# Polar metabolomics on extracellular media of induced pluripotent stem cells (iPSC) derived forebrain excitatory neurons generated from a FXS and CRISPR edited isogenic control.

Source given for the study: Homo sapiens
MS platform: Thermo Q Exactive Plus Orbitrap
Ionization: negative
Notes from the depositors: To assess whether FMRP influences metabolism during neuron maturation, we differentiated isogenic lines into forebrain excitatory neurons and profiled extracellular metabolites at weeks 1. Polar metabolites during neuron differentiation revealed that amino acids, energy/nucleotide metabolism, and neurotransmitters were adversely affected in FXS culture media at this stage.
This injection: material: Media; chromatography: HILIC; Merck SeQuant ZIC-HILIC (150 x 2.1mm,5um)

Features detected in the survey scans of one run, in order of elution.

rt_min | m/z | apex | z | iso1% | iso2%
10.89 | 144.019 | 4.7e4 | - | - | -
10.89 | 190.062 | 4.6e4 | - | - | -
10.89 | 164.065 | 4.4e4 | - | - | -
10.89 | 257.116 | 4.4e4 | - | - | -
10.89 | 218.104 | 4.4e4 | - | - | -
10.89 | 220.084 | 4.3e4 | - | - | -
10.89 | 192.077 | 4.1e4 | - | - | -
10.89 | 271.095 | 4.0e4 | - | - | -
10.89 | 226.109 | 4.0e4 | - | - | -
10.89 | 186.067 | 3.8e4 | - | - | -
10.89 | 158.054 | 3.4e4 | - | - | -
10.89 | 139.006 | 3.4e4 | - | - | -
10.89 | 231.089 | 3.3e4 | - | - | -
10.89 | 240.100 | 3.3e4 | - | - | -
10.89 | 227.068 | 3.3e4 | - | - | -
10.89 | 188.082 | 3.3e4 | - | - | -
10.89 | 294.111 | 3.2e4 | - | - | -
10.92 | 510.990 | 9.6e4 | 1 | 16 | -
10.92 | 158.934 | 8.4e4 | - | - | -
10.92 | 194.935 | 7.9e4 | - | - | -
10.92 | 252.915 | 6.8e4 | - | - | -
10.92 | 216.918 | 6.5e4 | - | - | -
10.92 | 191.019 | 6.4e4 | - | - | -
10.92 | 192.910 | 3.9e4 | - | - | -
10.94 | 96.955 | 1.3e5 | - | - | -
10.94 | 236.980 | 3.9e4 | - | - | -
10.94 | 260.873 | 3.3e4 | - | - | -
10.95 | 238.891 | 5.3e4 | - | - | -
10.95 | 494.890 | 3.5e4 | - | - | -
10.97 | 79.956 | 1.2e5 | - | - | -
10.97 | 374.941 | 6.7e4 | 1 | 6 | -
10.97 | 254.857 | 3.6e4 | - | - | -
10.99 | 96.928 | 1.1e5 | - | - | -
10.99 | 472.909 | 3.5e4 | - | - | -
11.01 | 96.989 | 1.4e5 | - | - | -
11.01 | 218.905 | 1.1e5 | - | - | -
11.01 | 96.949 | 1.1e5 | - | - | -
11.01 | 232.874 | 5.8e4 | - | - | -
11.01 | 338.855 | 4.8e4 | - | - | -
11.01 | 156.066 | 3.3e4 | - | - | -
11.04 | 314.865 | 1.9e5 | - | - | -
11.04 | 94.003 | 1.4e5 | - | - | -
11.04 | 456.809 | 1.1e5 | - | - | -
11.04 | 132.019 | 8.8e4 | - | - | -
11.04 | 104.024 | 7.2e4 | - | - | -
11.04 | 112.050 | 3.8e4 | - | - | -
11.04 | 72.008 | 3.5e4 | - | - | -
11.04 | 126.030 | 3.4e4 | - | - | -
11.04 | 226.084 | 3.2e4 | - | - | -
11.06 | 336.859 | 2.8e5 | - | - | -
11.06 | 195.926 | 2.3e5 | - | - | -
11.06 | 330.842 | 2.2e5 | - | - | -
11.06 | 254.894 | 9.1e4 | - | - | -
11.06 | 259.840 | 7.4e4 | - | - | -
11.06 | 314.877 | 5.3e4 | - | - | -
11.06 | 232.883 | 4.2e4 | - | - | -
11.06 | 570.742 | 3.6e4 | - | - | -
11.06 | 436.811 | 3.5e4 | - | - | -
11.06 | 292.895 | 3.4e4 | - | - | -
11.06 | 198.918 | 3.2e4 | - | - | -
11.06 | 200.173 | 3.2e4 | - | - | -
11.07 | 434.813 | 8.9e4 | - | - | -
11.09 | 176.916 | 2.6e5 | - | - | -
11.09 | 79.956 | 2.0e5 | - | - | -
11.09 | 121.028 | 1.9e5 | - | - | -
11.09 | 236.884 | 1.5e5 | - | - | -
11.09 | 450.791 | 7.6e4 | - | - | -
11.09 | 118.004 | 6.6e4 | - | - | -
11.09 | 115.029 | 6.0e4 | - | - | -
11.09 | 316.861 | 5.2e4 | - | - | -
11.09 | 212.057 | 4.3e4 | - | - | -
11.09 | 308.048 | 3.8e4 | - | - | -
11.09 | 269.116 | 3.7e4 | - | - | -
11.09 | 315.865 | 3.6e4 | - | - | -
11.11 | 138.970 | 2.4e5 | - | - | -
11.11 | 117.019 | 1.3e5 | - | - | -
11.11 | 218.068 | 4.7e4 | - | - | -
11.11 | 110.071 | 3.5e4 | - | - | -
11.14 | 196.885 | 6.9e4 | - | - | -
11.14 | 158.126 | 5.0e4 | - | - | -
11.16 | 175.936 | 5.1e4 | - | - | -
11.18 | 152.917 | 8.5e4 | - | - | -
11.18 | 136.939 | 8.2e4 | - | - | -
11.18 | 238.879 | 4.4e4 | - | - | -
11.18 | 216.897 | 3.8e4 | - | - | -
11.19 | 238.892 | 7.7e4 | - | - | -
11.19 | 254.856 | 3.3e4 | - | - | -
11.21 | 78.958 | 2.6e5 | - | - | -
11.21 | 176.932 | 7.0e4 | - | - | -
11.21 | 122.975 | 5.3e4 | - | - | -
11.21 | 84.019 | 4.8e4 | - | - | -
11.21 | 149.035 | 4.5e4 | - | - | -
11.21 | 155.045 | 4.4e4 | - | - | -
11.21 | 165.074 | 4.0e4 | - | - | -
11.21 | 260.873 | 3.7e4 | - | - | -
11.21 | 96.044 | 3.6e4 | - | - | -
11.21 | 336.869 | 3.6e4 | - | - | -
11.23 | 82.028 | 3.3e5 | - | - | -
11.23 | 332.969 | 1.7e5 | 1 | 11 | -
11.23 | 252.915 | 1.2e5 | - | - | -
11.23 | 134.071 | 9.6e4 | - | - | -
11.23 | 158.934 | 8.6e4 | - | - | -
11.23 | 111.008 | 6.0e4 | - | - | -
11.23 | 192.910 | 5.3e4 | - | - | -
11.23 | 224.906 | 4.2e4 | - | - | -
11.23 | 129.018 | 4.1e4 | - | - | -
11.23 | 141.066 | 4.0e4 | - | - | -
11.23 | 238.901 | 3.6e4 | - | - | -
11.23 | 270.926 | 3.3e4 | - | - | -
11.26 | 170.996 | 1.5e5 | - | - | -
11.26 | 228.089 | 1.3e5 | - | - | -
11.26 | 229.084 | 6.4e4 | - | - | -
11.26 | 230.105 | 6.1e4 | - | - | -
11.26 | 325.185 | 5.8e4 | - | - | -
11.26 | 216.919 | 5.0e4 | - | - | -
11.26 | 119.035 | 3.5e4 | - | - | -
11.26 | 141.030 | 3.4e4 | - | - | -
11.26 | 139.006 | 3.4e4 | - | - | -
11.26 | 249.090 | 3.3e4 | - | - | -
11.26 | 222.078 | 3.3e4 | - | - | -
11.28 | 174.016 | 3.4e4 | - | - | -
11.31 | 193.035 | 1.8e5 | - | - | -
11.31 | 165.018 | 4.0e4 | - | - | -
11.33 | 174.946 | 3.4e4 | - | - | -
11.35 | 115.050 | 4.1e4 | - | - | -
11.38 | 82.028 | 3.0e5 | - | - | -
11.38 | 117.019 | 1.4e5 | - | - | -
11.38 | 134.071 | 1.2e5 | - | - | -
11.38 | 152.046 | 1.2e5 | - | - | -
11.38 | 143.036 | 7.8e4 | - | - | -
11.38 | 169.051 | 7.7e4 | - | - | -
11.38 | 104.024 | 7.2e4 | - | - | -
11.38 | 243.100 | 7.2e4 | 1 | 4 | -
11.38 | 182.046 | 7.1e4 | - | - | -
11.38 | 230.105 | 7.1e4 | - | - | -
11.38 | 229.084 | 6.9e4 | - | - | -
11.38 | 146.046 | 6.6e4 | - | - | -
11.38 | 149.054 | 6.2e4 | - | - | -
11.38 | 115.029 | 5.1e4 | - | - | -
11.38 | 94.040 | 5.0e4 | - | - | -
11.38 | 201.089 | 4.7e4 | - | - | -
11.38 | 269.116 | 4.6e4 | - | - | -
11.38 | 197.083 | 4.5e4 | - | - | -
11.38 | 190.062 | 4.4e4 | - | - | -
11.38 | 144.019 | 4.3e4 | - | - | -
11.38 | 227.105 | 4.2e4 | - | - | -
11.38 | 187.073 | 4.2e4 | - | - | -
11.38 | 122.054 | 4.2e4 | - | - | -
11.38 | 160.070 | 4.1e4 | - | - | -
11.38 | 108.032 | 4.0e4 | - | - | -
11.38 | 136.014 | 3.9e4 | - | - | -
11.38 | 222.078 | 3.9e4 | - | - | -
11.38 | 122.071 | 3.8e4 | - | - | -
11.38 | 164.057 | 3.6e4 | - | - | -
11.38 | 121.059 | 3.5e4 | - | - | -
11.38 | 110.071 | 3.4e4 | - | - | -
11.38 | 197.057 | 3.3e4 | - | - | -
11.38 | 134.054 | 3.3e4 | - | - | -
11.38 | 126.030 | 3.3e4 | - | - | -
11.38 | 195.067 | 3.2e4 | - | - | -
11.40 | 263.097 | 3.9e4 | - | - | -
11.40 | 72.992 | 3.5e4 | - | - | -
11.43 | 80.964 | 3.0e5 | - | - | -
11.43 | 78.958 | 2.9e5 | - | - | -
11.50 | 74.992 | 1.4e5 | - | - | -
11.50 | 207.088 | 3.5e4 | - | - | -
11.50 | 211.097 | 3.3e4 | - | - | -
11.52 | 263.125 | 7.7e4 | 1 | 7 | -
11.52 | 158.943 | 6.0e4 | - | - | -
11.53 | 276.973 | 4.0e4 | - | - | -
11.55 | 220.101 | 3.8e4 | - | - | -
11.55 | 156.066 | 3.4e4 | - | - | -
11.55 | 163.039 | 3.4e4 | - | - | -
11.57 | 126.935 | 3.2e5 | - | - | -
11.57 | 158.054 | 4.6e4 | - | - | -
11.57 | 130.929 | 4.1e4 | - | - | -
11.57 | 220.084 | 3.6e4 | - | - | -
11.60 | 155.065 | 4.5e4 | - | - | -
11.67 | 131.081 | 1.2e5 | - | - | -
11.67 | 216.928 | 3.7e4 | - | - | -
11.69 | 118.950 | 4.8e4 | - | - | -
11.69 | 122.966 | 4.7e4 | - | - | -
11.69 | 151.039 | 3.5e4 | - | - | -
11.72 | 87.044 | 2.3e5 | - | - | -
11.72 | 117.020 | 1.0e5 | - | - | -
11.72 | 72.008 | 3.3e4 | - | - | -
11.74 | 78.958 | 3.0e5 | - | - | -
11.74 | 156.942 | 1.2e5 | - | - | -
11.74 | 176.046 | 6.2e4 | - | - | -
11.74 | 147.055 | 6.0e4 | - | - | -
11.74 | 239.068 | 4.0e4 | - | - | -
11.74 | 281.116 | 3.5e4 | - | - | -
11.74 | 257.079 | 3.2e4 | - | - | -
11.77 | 148.961 | 5.6e4 | - | - | -
11.79 | 136.949 | 6.0e4 | - | - | -
11.79 | 141.066 | 3.9e4 | - | - | -
11.82 | 108.019 | 3.2e5 | - | - | -
11.82 | 134.071 | 1.1e5 | - | - | -
11.82 | 135.019 | 7.7e4 | - | - | -
11.82 | 76.003 | 5.9e4 | - | - | -
11.82 | 180.077 | 5.6e4 | - | - | -
11.82 | 84.019 | 5.4e4 | - | - | -
11.82 | 94.040 | 5.1e4 | - | - | -
11.82 | 71.012 | 3.6e4 | - | - | -
11.82 | 178.073 | 3.3e4 | - | - | -
11.84 | 160.051 | 2.3e5 | - | - | -
11.84 | 214.073 | 1.7e5 | - | - | -
11.84 | 158.046 | 1.6e5 | - | - | -
11.84 | 228.089 | 1.4e5 | - | - | -
11.84 | 158.035 | 1.1e5 | - | - | -
11.84 | 237.089 | 1.0e5 | - | - | -
11.84 | 203.057 | 8.3e4 | - | - | -
11.84 | 158.071 | 8.1e4 | - | - | -
11.84 | 182.046 | 7.4e4 | - | - | -
11.84 | 226.073 | 6.9e4 | - | - | -
11.84 | 176.082 | 6.7e4 | - | - | -
11.84 | 162.030 | 6.7e4 | - | - | -
11.84 | 223.073 | 6.7e4 | - | - | -
11.84 | 137.046 | 6.3e4 | - | - | -
11.84 | 146.046 | 5.8e4 | - | - | -
11.84 | 220.084 | 5.8e4 | - | - | -
11.84 | 117.045 | 5.3e4 | - | - | -
11.84 | 230.068 | 5.2e4 | - | - | -
11.84 | 227.104 | 5.1e4 | - | - | -
11.84 | 158.054 | 5.1e4 | - | - | -
11.84 | 192.077 | 5.0e4 | - | - | -
11.84 | 197.057 | 5.0e4 | - | - | -
11.84 | 160.070 | 4.6e4 | - | - | -
11.84 | 197.083 | 4.6e4 | - | - | -
11.84 | 257.116 | 4.3e4 | - | - | -
11.84 | 227.068 | 4.0e4 | - | - | -
11.84 | 168.041 | 3.8e4 | - | - | -
11.84 | 122.071 | 3.6e4 | - | - | -
11.84 | 141.030 | 3.6e4 | - | - | -
11.84 | 238.085 | 3.5e4 | - | - | -
11.84 | 268.096 | 3.4e4 | - | - | -
11.84 | 235.074 | 3.4e4 | - | - | -
11.84 | 121.059 | 3.3e4 | - | - | -
11.86 | 184.062 | 1.7e5 | - | - | -
11.86 | 94.003 | 1.5e5 | - | - | -
11.86 | 117.020 | 1.5e5 | - | - | -
11.86 | 162.078 | 1.1e5 | - | - | -
11.86 | 135.030 | 1.1e5 | - | - | -
11.86 | 211.073 | 1.0e5 | - | - | -
11.86 | 159.030 | 1.0e5 | - | - | -
11.86 | 203.093 | 9.7e4 | - | - | -
11.86 | 205.073 | 9.5e4 | - | - | -
11.86 | 104.024 | 8.2e4 | - | - | -
11.86 | 176.046 | 8.1e4 | - | - | -
11.86 | 142.040 | 8.0e4 | - | - | -
11.86 | 151.062 | 8.0e4 | - | - | -
11.86 | 165.077 | 7.3e4 | - | - | -
11.86 | 192.919 | 6.5e4 | - | - | -
11.86 | 188.093 | 6.3e4 | - | - | -
11.86 | 185.046 | 6.2e4 | - | - | -
11.86 | 215.093 | 6.0e4 | - | - | -
11.86 | 217.073 | 5.7e4 | - | - | -
11.86 | 123.030 | 5.4e4 | - | - | -
11.86 | 190.062 | 5.3e4 | - | - | -
11.86 | 115.029 | 5.3e4 | - | - | -
11.86 | 144.019 | 5.0e4 | - | - | -
11.86 | 187.073 | 4.7e4 | - | - | -
11.86 | 189.041 | 4.6e4 | - | - | -
11.86 | 207.088 | 4.5e4 | - | - | -
11.86 | 93.045 | 4.3e4 | - | - | -
11.86 | 201.089 | 4.1e4 | - | - | -
11.89 | 134.046 | 3.3e5 | 1 | 9 | -
11.89 | 128.034 | 2.0e5 | - | - | -
11.89 | 149.054 | 7.7e4 | - | - | -
11.89 | 79.029 | 6.4e4 | - | - | -
11.89 | 258.100 | 3.8e4 | - | - | -
11.89 | 256.084 | 3.3e4 | - | - | -
11.91 | 196.935 | 5.3e4 | - | - | -
11.91 | 140.965 | 4.9e4 | - | - | -
11.91 | 151.075 | 3.7e4 | - | - | -
11.91 | 72.008 | 3.3e4 | - | - | -
11.94 | 228.089 | 1.4e5 | - | - | -
11.94 | 135.067 | 1.0e5 | - | - | -
11.94 | 255.101 | 8.1e4 | - | - | -
11.94 | 118.004 | 7.9e4 | - | - | -
11.94 | 230.104 | 7.9e4 | 1 | 4 | -
11.94 | 232.084 | 6.5e4 | - | - | -
11.94 | 182.056 | 5.1e4 | - | - | -
11.94 | 126.030 | 4.7e4 | - | - | -
11.94 | 282.111 | 4.3e4 | - | - | -
11.94 | 187.098 | 4.3e4 | - | - | -
11.94 | 259.095 | 3.7e4 | - | - | -
11.94 | 254.105 | 3.5e4 | - | - | -
11.94 | 231.100 | 3.5e4 | - | - | -
11.94 | 222.078 | 3.3e4 | - | - | -
11.98 | 152.926 | 5.7e4 | - | - | -
12.03 | 238.870 | 2.5e5 | - | - | -
12.03 | 78.958 | 2.4e5 | - | - | -
12.06 | 74.023 | 1.8e5 | - | - | -
12.08 | 240.871 | 3.3e5 | - | - | -
12.08 | 234.872 | 2.2e5 | - | - | -
12.08 | 237.871 | 2.2e5 | - | - | -
12.08 | 262.908 | 5.1e4 | - | - | -
12.08 | 159.893 | 4.1e4 | - | - | -
12.08 | 136.961 | 3.4e4 | - | - | -
12.08 | 258.892 | 3.2e4 | - | - | -
12.09 | 242.873 | 1.3e5 | - | - | -
12.11 | 236.870 | 1.4e5 | - | - | -
12.11 | 239.871 | 1.3e5 | - | - | -
12.11 | 246.930 | 4.2e4 | - | - | -
12.11 | 103.039 | 3.4e4 | - | - | -
12.13 | 90.008 | 2.9e5 | - | - | -
12.13 | 74.992 | 1.4e5 | - | - | -
12.13 | 151.039 | 3.8e4 | - | - | -
12.15 | 130.929 | 4.3e4 | - | - | -
12.15 | 156.894 | 4.0e4 | - | - | -
12.18 | 90.970 | 3.3e5 | - | - | -
12.18 | 117.020 | 8.5e4 | - | - | -
12.20 | 187.073 | 4.8e4 | - | - | -
12.20 | 147.055 | 3.6e4 | - | - | -
12.20 | 218.104 | 3.4e4 | - | - | -
12.20 | 197.083 | 3.3e4 | - | - | -
12.23 | 176.941 | 6.4e4 | - | - | -
12.23 | 118.004 | 5.8e4 | - | - | -
12.23 | 146.046 | 4.3e4 | - | - | -
12.23 | 137.046 | 4.2e4 | - | - | -
12.23 | 141.030 | 3.6e4 | - | - | -
12.23 | 108.032 | 3.3e4 | - | - | -
12.25 | 228.932 | 6.8e4 | - | - | -
12.25 | 94.040 | 5.2e4 | - | - | -
12.25 | 188.954 | 4.3e4 | - | - | -
12.27 | 180.957 | 8.5e4 | - | - | -
12.27 | 222.915 | 6.6e4 | - | - | -
12.27 | 104.024 | 5.0e4 | - | - | -
12.27 | 79.029 | 3.9e4 | - | - | -
12.30 | 134.046 | 3.2e5 | - | - | -
12.30 | 78.958 | 2.2e5 | - | - | -
12.30 | 90.932 | 5.1e4 | - | - | -
12.30 | 117.045 | 3.8e4 | - | - | -
12.32 | 162.959 | 1.2e5 | - | - | -
12.32 | 224.916 | 5.8e4 | - | - | -
12.32 | 218.068 | 4.0e4 | - | - | -
12.32 | 190.062 | 3.7e4 | - | - | -
12.32 | 212.057 | 3.6e4 | - | - | -
12.32 | 118.926 | 3.3e4 | - | - | -
12.35 | 76.003 | 4.9e4 | - | - | -
12.35 | 84.019 | 4.3e4 | - | - | -
12.40 | 74.992 | 1.4e5 | - | - | -
12.42 | 110.071 | 3.3e4 | - | - | -
12.47 | 94.040 | 3.9e4 | - | - | -
12.47 | 72.992 | 3.6e4 | - | - | -
12.49 | 170.942 | 2.4e5 | - | - | -
12.49 | 94.003 | 1.2e5 | - | - | -
12.49 | 146.054 | 1.0e5 | - | - | -
12.49 | 98.035 | 7.4e4 | - | - | -
12.49 | 190.062 | 6.4e4 | - | - | -
12.49 | 104.024 | 5.7e4 | - | - | -
12.49 | 123.030 | 5.4e4 | - | - | -
12.49 | 79.029 | 5.3e4 | - | - | -
12.49 | 119.035 | 5.1e4 | - | - | -
12.49 | 215.093 | 4.7e4 | - | - | -
12.49 | 84.019 | 4.6e4 | - | - | -
12.49 | 178.073 | 4.4e4 | - | - | -
12.49 | 115.014 | 4.4e4 | - | - | -
12.49 | 76.003 | 4.4e4 | - | - | -
12.49 | 201.089 | 4.2e4 | - | - | -
12.49 | 108.032 | 4.0e4 | - | - | -
12.49 | 186.067 | 3.9e4 | - | - | -
12.49 | 126.030 | 3.6e4 | - | - | -
12.49 | 182.056 | 3.6e4 | - | - | -
12.49 | 136.039 | 3.5e4 | - | - | -
12.49 | 217.084 | 3.5e4 | - | - | -
12.49 | 173.957 | 3.4e4 | - | - | -
12.49 | 151.039 | 3.3e4 | - | - | -
12.49 | 137.054 | 3.3e4 | - | - | -
12.56 | 125.899 | 4.1e4 | - | - | -
12.56 | 88.969 | 3.7e4 | - | - | -
12.59 | 93.045 | 4.8e4 | - | - | -
12.61 | 238.128 | 5.9e4 | - | - | -
12.61 | 145.091 | 5.4e4 | - | - | -
12.61 | 159.113 | 4.7e4 | - | - | -
12.61 | 130.929 | 4.2e4 | - | - | -
12.61 | 158.126 | 4.0e4 | - | - | -
12.61 | 236.105 | 3.9e4 | - | - | -
12.61 | 167.107 | 3.5e4 | - | - | -
12.64 | 395.251 | 1.4e5 | - | - | -
12.64 | 244.084 | 7.1e4 | - | - | -
12.64 | 155.065 | 6.5e4 | - | - | -
12.64 | 249.145 | 3.9e4 | - | - | -
12.64 | 264.101 | 3.9e4 | - | - | -
12.66 | 265.057 | 1.2e5 | - | - | -
12.66 | 211.097 | 4.0e4 | - | - | -
12.66 | 387.154 | 3.9e4 | - | - | -
12.69 | 126.055 | 1.8e5 | - | - | -
12.69 | 230.076 | 1.4e5 | - | - | -
12.69 | 319.064 | 1.1e5 | - | - | -
12.69 | 291.055 | 6.0e4 | - | - | -
12.69 | 285.123 | 4.1e4 | - | - | -
12.69 | 94.037 | 3.6e4 | - | - | -
12.69 | 213.186 | 3.5e4 | - | - | -
12.69 | 155.045 | 3.3e4 | - | - | -
12.69 | 119.043 | 3.2e4 | - | - | -
12.71 | 331.184 | 7.2e4 | - | - | -
12.71 | 115.920 | 5.5e4 | - | - | -
12.71 | 294.179 | 4.8e4 | - | - | -
